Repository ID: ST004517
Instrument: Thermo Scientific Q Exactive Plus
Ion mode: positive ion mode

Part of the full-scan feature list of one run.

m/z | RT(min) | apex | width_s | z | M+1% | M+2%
129.066 | 0.91 | 5.5e5 | 7 | - | - | -
127.050 | 0.93 | 4.6e6 | 5 | - | - | -
203.032 | 0.93 | 1.7e6 | 5 | - | - | -
173.129 | 0.93 | 1.2e6 | 6 | - | - | -
187.058 | 0.93 | 1.2e6 | 5 | - | - | -
82.014 | 0.93 | 6.3e5 | 7 | - | - | -
182.102 | 0.93 | 5.3e5 | 4 | - | - | -
279.101 | 0.94 | 1.9e6 | 8 | - | - | -
132.113 | 0.94 | 8.3e5 | 4 | - | - | -
260.161 | 0.94 | 7.4e5 | 7 | - | - | -
247.058 | 0.95 | 6.6e5 | 8 | - | - | -
328.140 | 0.99 | 1.2e6 | 7 | 1 | 16 | -
191.092 | 0.99 | 7.3e5 | 7 | - | - | -
195.123 | 1.00 | 2.1e6 | 9 | 1 | 8 | -
182.029 | 1.02 | 1.2e6 | 11 | - | - | -
110.020 | 1.02 | 5.4e5 | 10 | - | - | -
98.512 | 1.03 | 2.9e6 | 14 | - | - | -
113.964 | 1.03 | 1.7e6 | 17 | - | - | -
172.977 | 1.12 | 9.3e5 | 17 | - | - | -
131.118 | 1.24 | 3.3e6 | 3 | 1 | 6 | -
141.959 | 1.24 | 8.7e5 | 28 | - | - | -
121.032 | 1.24 | 7.0e5 | 20 | - | - | -
182.985 | 1.24 | 5.0e5 | 28 | - | - | -
159.065 | 1.25 | 2.5e6 | 4 | 1 | 6 | -
177.076 | 1.25 | 2.2e6 | 3 | - | - | -
109.101 | 1.25 | 6.7e5 | 102 | - | - | -
342.140 | 1.26 | 6.2e5 | 3 | - | - | -
222.113 | 1.26 | 5.6e5 | 2 | - | - | -
116.053 | 1.27 | 4.9e6 | 2 | 1 | 15 | -
154.098 | 1.27 | 4.7e6 | 3 | - | - | -
168.113 | 1.27 | 4.7e6 | 2 | - | - | -
221.102 | 1.27 | 4.7e6 | 3 | 1 | 11 | -
203.103 | 1.27 | 4.7e6 | 3 | - | - | -
160.134 | 1.27 | 4.5e6 | 3 | - | - | -
324.111 | 1.27 | 4.3e6 | 2 | - | - | -
131.034 | 1.27 | 4.2e6 | 3 | - | - | -
244.130 | 1.27 | 3.9e6 | 2 | - | - | -
123.055 | 1.27 | 3.8e6 | 3 | - | - | -
84.045 | 1.27 | 3.7e6 | 4 | - | - | -
286.097 | 1.27 | 3.6e6 | 2 | - | - | -
139.050 | 1.27 | 3.4e6 | 3 | - | - | -
230.114 | 1.27 | 3.3e6 | 2 | - | - | -
250.129 | 1.27 | 3.3e6 | 2 | - | - | -
224.128 | 1.27 | 3.2e6 | 2 | 1 | 13 | -
185.081 | 1.27 | 3.1e6 | 3 | - | - | -
88.039 | 1.27 | 3.1e6 | 3 | - | - | -
164.074 | 1.27 | 2.6e6 | 2 | - | - | -
254.125 | 1.27 | 2.1e6 | 4 | - | - | -
127.039 | 1.27 | 2.1e6 | 6 | - | - | -
801.324 | 1.27 | 2.0e6 | 2 | - | - | -
233.114 | 1.27 | 2.0e6 | 4 | - | - | -
138.043 | 1.27 | 1.9e6 | 2 | - | - | -
84.081 | 1.27 | 1.9e6 | 6 | - | - | -
312.111 | 1.27 | 1.8e6 | 2 | - | - | -
219.134 | 1.27 | 1.7e6 | 3 | - | - | -
186.088 | 1.27 | 1.6e6 | 3 | - | - | -
325.114 | 1.27 | 1.6e6 | 3 | - | - | -
151.058 | 1.27 | 1.6e6 | 2 | - | - | -
188.092 | 1.27 | 1.6e6 | 3 | - | - | -
422.177 | 1.27 | 1.6e6 | 2 | - | - | -
256.082 | 1.27 | 1.4e6 | 3 | - | - | -
218.103 | 1.27 | 1.4e6 | 3 | - | - | -
277.176 | 1.27 | 1.4e6 | 2 | - | - | -
189.087 | 1.27 | 1.4e6 | 2 | - | - | -
244.082 | 1.27 | 1.4e6 | 3 | - | - | -
580.245 | 1.27 | 1.4e6 | 3 | 1 | 24 | -
212.103 | 1.27 | 1.3e6 | 2 | - | - | -
275.124 | 1.27 | 1.3e6 | 2 | - | - | -
617.277 | 1.27 | 1.2e6 | 3 | - | - | -
441.154 | 1.27 | 1.2e6 | 4 | - | - | -
127.076 | 1.27 | 1.1e6 | 3 | - | - | -
269.161 | 1.27 | 1.1e6 | 2 | - | - | -
219.098 | 1.27 | 1.1e6 | 3 | - | - | -
148.043 | 1.27 | 1.1e6 | 3 | - | - | -
587.266 | 1.27 | 1.1e6 | 2 | - | - | -
226.119 | 1.27 | 1.1e6 | 2 | - | - | -
272.172 | 1.27 | 1.0e6 | 3 | - | - | -
238.129 | 1.27 | 1.0e6 | 2 | - | - | -
160.097 | 1.27 | 1.0e6 | 3 | - | - | -
289.140 | 1.27 | 9.8e5 | 2 | - | - | -
175.108 | 1.27 | 9.7e5 | 3 | - | - | -
119.084 | 1.27 | 9.6e5 | 3 | - | - | -
259.129 | 1.27 | 9.6e5 | 2 | - | - | -
174.076 | 1.27 | 9.6e5 | 3 | - | - | -
178.053 | 1.27 | 9.5e5 | 2 | - | - | -
206.103 | 1.27 | 9.5e5 | 3 | - | - | -
95.060 | 1.27 | 9.5e5 | 3 | - | - | -
244.093 | 1.27 | 9.2e5 | 2 | - | - | -
305.135 | 1.27 | 9.2e5 | 3 | - | - | -
276.108 | 1.27 | 9.1e5 | 2 | - | - | -
112.051 | 1.27 | 9.1e5 | 2 | - | - | -
155.070 | 1.27 | 9.1e5 | 3 | - | - | -
146.131 | 1.27 | 8.9e5 | 2 | - | - | -
562.216 | 1.27 | 8.9e5 | 2 | - | - | -
232.118 | 1.27 | 8.8e5 | 2 | - | - | -
110.060 | 1.27 | 8.6e5 | 3 | - | - | -
645.272 | 1.27 | 8.4e5 | 3 | - | - | -
192.033 | 1.27 | 8.3e5 | 3 | - | - | -
170.081 | 1.27 | 8.2e5 | 3 | - | - | -
409.182 | 1.27 | 8.2e5 | 2 | - | - | -
